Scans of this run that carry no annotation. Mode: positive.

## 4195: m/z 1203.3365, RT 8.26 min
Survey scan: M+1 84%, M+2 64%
- s (above 40% of base peak): 167.056; 225.043; 239.096; 299.062; 355.071; 359.030
- m (10-40%): 91.058; 149.045; 221.085; 226.044; 240.097; 281.052; 285.010; 300.063; 344.977; 356.071; 360.028; 415.037; 418.995; 429.088; 430.088
- w (below 10%): 227.023; 286.011; 341.019; 342.996; 345.976; 373.081; 705.702

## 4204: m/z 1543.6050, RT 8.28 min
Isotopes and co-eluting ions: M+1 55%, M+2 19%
- s (above 40% of base peak): 135.081; 251.144; 255.102; 295.133; 1482.592
- m (10-40%): 107.050; 211.112; 252.147; 296.136; 549.227
- w (below 10%): 121.029; 133.065; 136.084; 161.060; 256.105; 345.185; 509.200; 550.230; 625.257; 879.357; 880.356; 1134.445; 1348.523; 1388.535; 1438.590

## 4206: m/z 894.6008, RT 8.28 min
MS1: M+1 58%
- s (above 40% of base peak): 184.074
- w (below 10%): 86.097

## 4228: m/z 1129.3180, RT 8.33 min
- s (above 40% of base peak): 167.056; 225.043; 239.095; 299.062; 355.071; 359.029
- m (10-40%): 91.058; 149.045; 221.085; 226.044; 240.096; 281.051; 285.010; 286.010; 300.062; 341.020; 344.977; 356.070; 360.029; 415.039; 416.038; 418.994; 429.089; 430.091
- w (below 10%): 168.056; 222.087; 345.975; 400.984

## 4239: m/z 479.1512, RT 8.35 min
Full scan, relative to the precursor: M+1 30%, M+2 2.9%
- s (above 40% of base peak): 97.011
- w (below 10%): 479.152

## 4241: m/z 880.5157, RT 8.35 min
- s (above 40% of base peak): 184.074
- m (10-40%): 86.097; 185.077
- w (below 10%): 125.000; 186.078

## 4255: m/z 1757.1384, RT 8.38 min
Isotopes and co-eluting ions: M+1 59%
- s (above 40% of base peak): 184.074
- w (below 10%): 125.000; 185.077

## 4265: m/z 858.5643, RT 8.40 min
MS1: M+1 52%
- s (above 40% of base peak): 184.074
- w (below 10%): 86.097

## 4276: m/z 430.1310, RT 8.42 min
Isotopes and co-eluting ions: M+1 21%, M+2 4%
- s (above 40% of base peak): 97.011
- w (below 10%): 430.132

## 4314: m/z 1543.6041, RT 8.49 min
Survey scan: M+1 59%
- s (above 40% of base peak): 135.081; 251.143; 255.102; 295.133; 1482.591
- m (10-40%): 107.050; 252.146; 296.136; 549.228
- w (below 10%): 133.065; 136.084; 161.060; 184.074; 211.112; 256.105; 345.185; 509.197; 550.229; 625.261; 880.357; 1348.528; 1388.535; 1438.611

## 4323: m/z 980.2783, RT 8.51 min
- s (above 40% of base peak): 73.048; 167.056; 239.095; 299.062; 355.070; 359.029
- m (10-40%): 91.058; 149.045; 221.085; 225.043; 281.051; 285.010; 344.976; 415.037; 429.090
- w (below 10%): 227.022; 295.104; 341.019; 418.995

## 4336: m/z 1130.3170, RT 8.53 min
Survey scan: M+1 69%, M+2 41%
- s (above 40% of base peak): 149.045; 167.056; 215.160; 225.043; 239.095; 285.010; 299.062; 355.071; 359.029
- m (10-40%): 91.058; 215.134; 221.085; 226.044; 240.096; 281.052; 286.010; 300.063; 301.060; 341.018; 344.976; 356.070; 357.068; 360.029; 361.027; 415.036; 429.090; 430.091; 431.088

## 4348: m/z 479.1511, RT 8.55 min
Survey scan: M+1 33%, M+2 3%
- s (above 40% of base peak): 97.011
- w (below 10%): 479.153

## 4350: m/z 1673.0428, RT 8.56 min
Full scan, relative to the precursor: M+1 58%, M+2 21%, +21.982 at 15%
- s (above 40% of base peak): 695.505; 696.508
- m (10-40%): 117.070; 119.086; 131.086
- w (below 10%): 129.070; 133.102; 143.086; 145.101; 159.118; 201.165; 216.554; 216.580; 354.279; 385.274

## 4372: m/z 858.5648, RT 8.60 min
- s (above 40% of base peak): 120.966; 164.008; 184.074; 717.486
- m (10-40%): 695.505
- w (below 10%): 79.055; 91.055; 93.071; 216.853; 487.222; 735.493; 815.468

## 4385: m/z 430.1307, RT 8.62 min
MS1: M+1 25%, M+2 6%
- s (above 40% of base peak): 97.011
- w (below 10%): 430.132

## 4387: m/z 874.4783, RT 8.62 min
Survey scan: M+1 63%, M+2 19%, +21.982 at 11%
- s (above 40% of base peak): 179.983; 184.074
- m (10-40%): 136.940; 185.077; 367.196; 503.187; 831.432
- w (below 10%): 60.918; 86.097; 125.000; 161.972; 695.510; 701.948; 733.459

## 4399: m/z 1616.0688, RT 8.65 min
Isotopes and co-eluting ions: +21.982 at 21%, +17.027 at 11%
- s (above 40% of base peak): 184.074
- w (below 10%): 780.552

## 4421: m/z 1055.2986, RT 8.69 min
- s (above 40% of base peak): 73.048; 167.056; 225.043; 239.095; 299.062; 355.071; 359.029
- m (10-40%): 91.058; 149.045; 221.085; 240.096; 281.052; 285.010; 286.011; 300.062; 341.019; 344.974; 356.071; 360.030; 415.037; 416.036; 710.101
- w (below 10%): 168.057; 222.087; 226.044; 345.976; 418.994; 429.088

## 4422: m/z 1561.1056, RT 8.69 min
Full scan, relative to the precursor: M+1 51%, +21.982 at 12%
- s (above 40% of base peak): 184.074
- w (below 10%): 125.000; 185.077

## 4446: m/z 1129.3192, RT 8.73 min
- s (above 40% of base peak): 167.056; 225.044; 239.096; 299.062; 355.071; 359.029
- m (10-40%): 91.058; 149.045; 221.085; 222.085; 226.043; 240.096; 281.053; 285.010; 300.062; 341.021; 344.976; 356.072; 360.030; 415.036; 418.995; 429.089; 430.087
- w (below 10%): 168.056; 286.010; 295.101; 400.983; 416.040

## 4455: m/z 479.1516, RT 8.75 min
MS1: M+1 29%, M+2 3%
- s (above 40% of base peak): 97.011
- w (below 10%): 479.152

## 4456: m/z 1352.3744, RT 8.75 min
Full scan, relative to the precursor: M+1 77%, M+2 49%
- s (above 40% of base peak): 167.056; 225.043; 239.095; 299.062; 355.070; 359.029
- m (10-40%): 149.045; 221.085; 226.043; 240.096; 281.052; 285.010; 300.063; 301.060; 344.976; 356.071; 357.069; 360.030; 361.027; 415.039; 418.998; 429.091
- w (below 10%): 168.056; 227.021; 241.093; 286.012; 430.089; 431.087

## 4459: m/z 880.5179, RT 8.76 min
- s (above 40% of base peak): 184.074
- w (below 10%): 86.097

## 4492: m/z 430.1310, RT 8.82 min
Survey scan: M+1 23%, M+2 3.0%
- s (above 40% of base peak): 97.011
- w (below 10%): 430.132

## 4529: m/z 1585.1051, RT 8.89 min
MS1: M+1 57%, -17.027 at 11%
- s (above 40% of base peak): 184.074
- w (below 10%): 185.077

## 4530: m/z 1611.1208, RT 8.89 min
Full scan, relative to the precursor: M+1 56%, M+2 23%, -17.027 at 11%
- s (above 40% of base peak): 184.074
- w (below 10%): 185.077

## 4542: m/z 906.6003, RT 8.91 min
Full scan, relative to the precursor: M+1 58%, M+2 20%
- s (above 40% of base peak): 184.074
- w (below 10%): 86.097

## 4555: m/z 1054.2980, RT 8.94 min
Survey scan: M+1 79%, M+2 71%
- s (above 40% of base peak): 73.047; 239.095; 299.062; 355.070; 359.029
- m (10-40%): 91.058; 149.045; 167.056; 221.085; 225.043; 281.053; 285.010; 344.979; 415.037
- w (below 10%): 295.103; 301.685; 341.018; 400.985; 418.991; 429.089; 703.195

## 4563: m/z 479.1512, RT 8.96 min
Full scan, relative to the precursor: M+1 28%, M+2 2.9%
- s (above 40% of base peak): 97.011
- w (below 10%): 479.152

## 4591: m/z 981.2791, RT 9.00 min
- s (above 40% of base peak): 73.048; 91.058; 167.056; 225.043; 239.095; 299.062; 355.071; 359.029
- m (10-40%): 149.045; 221.085; 226.043; 240.096; 281.052; 285.010; 300.063; 344.977; 356.072; 360.030; 415.037; 429.089; 430.088
- w (below 10%): 86.097; 168.056; 222.085; 286.010; 341.018; 345.978; 416.037

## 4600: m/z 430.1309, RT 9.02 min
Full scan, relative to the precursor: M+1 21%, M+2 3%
- s (above 40% of base peak): 97.011
- w (below 10%): 430.132

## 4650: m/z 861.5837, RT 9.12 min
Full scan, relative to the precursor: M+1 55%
- s (above 40% of base peak): 184.074
- m (10-40%): 185.077
- w (below 10%): 86.097

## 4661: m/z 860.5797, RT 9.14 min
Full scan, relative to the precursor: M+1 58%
- s (above 40% of base peak): 184.074
- w (below 10%): 86.097

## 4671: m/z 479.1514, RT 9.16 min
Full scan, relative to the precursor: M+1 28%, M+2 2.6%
- s (above 40% of base peak): 97.011
- w (below 10%): 479.153

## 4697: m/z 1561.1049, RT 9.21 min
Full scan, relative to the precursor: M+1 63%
- s (above 40% of base peak): 184.074
- w (below 10%): 185.077

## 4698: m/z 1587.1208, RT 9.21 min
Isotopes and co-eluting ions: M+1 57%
- s (above 40% of base peak): 184.074
- w (below 10%): 185.077

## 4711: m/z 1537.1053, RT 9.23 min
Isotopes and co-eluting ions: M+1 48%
- s (above 40% of base peak): 184.074
- w (below 10%): 185.077

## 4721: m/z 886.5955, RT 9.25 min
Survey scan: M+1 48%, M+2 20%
- s (above 40% of base peak): 184.074
- w (below 10%): 86.097

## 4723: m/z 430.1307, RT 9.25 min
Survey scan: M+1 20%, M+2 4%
- s (above 40% of base peak): 97.011
- w (below 10%): 430.131

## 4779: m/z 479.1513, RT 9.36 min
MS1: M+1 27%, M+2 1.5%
- s (above 40% of base peak): 97.011
- w (below 10%): 479.152

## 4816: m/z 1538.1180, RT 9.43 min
- s (above 40% of base peak): 184.074

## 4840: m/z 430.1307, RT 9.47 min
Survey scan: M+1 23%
- s (above 40% of base peak): 97.011
- w (below 10%): 430.132

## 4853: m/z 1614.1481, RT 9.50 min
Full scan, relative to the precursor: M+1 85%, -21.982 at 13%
- s (above 40% of base peak): 184.074
- w (below 10%): 125.000

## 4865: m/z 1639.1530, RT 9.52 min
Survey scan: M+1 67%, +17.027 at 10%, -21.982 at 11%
- s (above 40% of base peak): 184.074
- w (below 10%): 125.000; 185.077

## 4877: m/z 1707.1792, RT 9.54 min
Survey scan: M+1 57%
- s (above 40% of base peak): 184.074
- w (below 10%): 125.000; 185.077

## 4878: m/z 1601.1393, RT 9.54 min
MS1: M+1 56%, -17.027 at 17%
- s (above 40% of base peak): 184.074
- w (below 10%): 185.077

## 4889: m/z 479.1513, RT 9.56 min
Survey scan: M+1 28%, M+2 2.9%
- s (above 40% of base peak): 97.011
- w (below 10%): 479.152

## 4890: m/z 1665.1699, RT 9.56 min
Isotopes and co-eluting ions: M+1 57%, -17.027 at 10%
- s (above 40% of base peak): 184.074
- w (below 10%): 125.000; 185.077

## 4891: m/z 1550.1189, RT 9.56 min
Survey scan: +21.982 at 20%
- s (above 40% of base peak): 184.074

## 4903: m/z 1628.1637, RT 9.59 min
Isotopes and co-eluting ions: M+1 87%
- s (above 40% of base peak): 184.074

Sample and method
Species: Danio rerio
Acquired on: Thermo Q Exactive HF-X Orbitrap
Study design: Lipidomics of skeletal muscle from zebrafish lacking Tango2, a gene mutated in human episodic rhabdomyolysis, compared with wild-type siblings. The study asks how Tango2 deficiency alters glycerolipid composition at the basal state.
Method: reversed phase C18, positive/negative switching, lipidomics
Genotype: tango2 mutant
Time: 4 weeks
Material: muscle
Sample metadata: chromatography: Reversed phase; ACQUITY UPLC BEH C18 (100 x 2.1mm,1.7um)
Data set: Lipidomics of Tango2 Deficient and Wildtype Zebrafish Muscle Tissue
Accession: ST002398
